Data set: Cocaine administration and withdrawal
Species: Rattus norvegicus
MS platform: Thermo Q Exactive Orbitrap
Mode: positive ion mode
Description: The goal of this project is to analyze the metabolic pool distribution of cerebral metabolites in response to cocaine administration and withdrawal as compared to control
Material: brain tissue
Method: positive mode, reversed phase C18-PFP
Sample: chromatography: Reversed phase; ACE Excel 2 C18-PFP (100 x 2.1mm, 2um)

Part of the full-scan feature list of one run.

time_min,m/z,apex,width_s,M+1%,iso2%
4.75,557.1,3.2e4,2,-,-
4.75,565.5,2.8e4,2,-,-
4.75,572.4,2.7e4,4,-,-
4.75,554.0,2.6e4,3,-,-
4.75,282.3,2.5e4,4,-,-
4.75,837.2,2.4e4,3,-,-
4.75,228.3,3.8e4,4,-,-
4.75,210.0,3.0e4,5,-,-
4.76,974.2,6.3e4,5,-,-
4.76,244.2,5.5e4,2,-,-
4.76,988.1,5.4e4,3,-,-
4.76,980.5,2.9e4,2,-,-
4.76,86.4,2.4e4,3,-,-
4.77,204.9,5.0e4,9,-,-
4.78,95.1,6.1e4,3,-,-
4.78,884.3,3.9e4,1,-,-
4.78,938.0,3.2e4,5,-,-
4.78,179.2,3.0e4,6,-,-
4.78,442.2,2.4e4,4,-,-
4.80,929.0,7.5e4,2,-,-
4.80,969.3,6.1e4,3,-,-
4.81,912.4,6.4e4,3,-,-
4.81,979.5,5.4e4,3,-,-
4.81,207.1,3.2e4,5,-,-
4.81,854.9,2.8e4,4,-,-
4.81,924.3,2.3e4,3,-,-
4.81,959.5,9.2e4,2,-,-
4.81,973.1,8.6e4,5,-,-
4.81,944.2,5.7e4,1,-,-
4.81,860.4,5.5e4,2,-,-
4.81,875.0,5.0e4,4,-,-
4.81,816.8,4.3e4,6,-,-
4.81,946.9,4.1e4,3,-,-
4.81,94.3,3.9e4,2,-,-
4.81,906.8,3.4e4,2,44,-
4.82,896.8,1.1e5,3,-,-
4.82,970.0,9.1e4,3,-,-
4.82,955.0,8.6e4,3,-,-
4.82,916.9,8.1e4,4,-,-
4.82,939.2,7.8e4,1,10,-
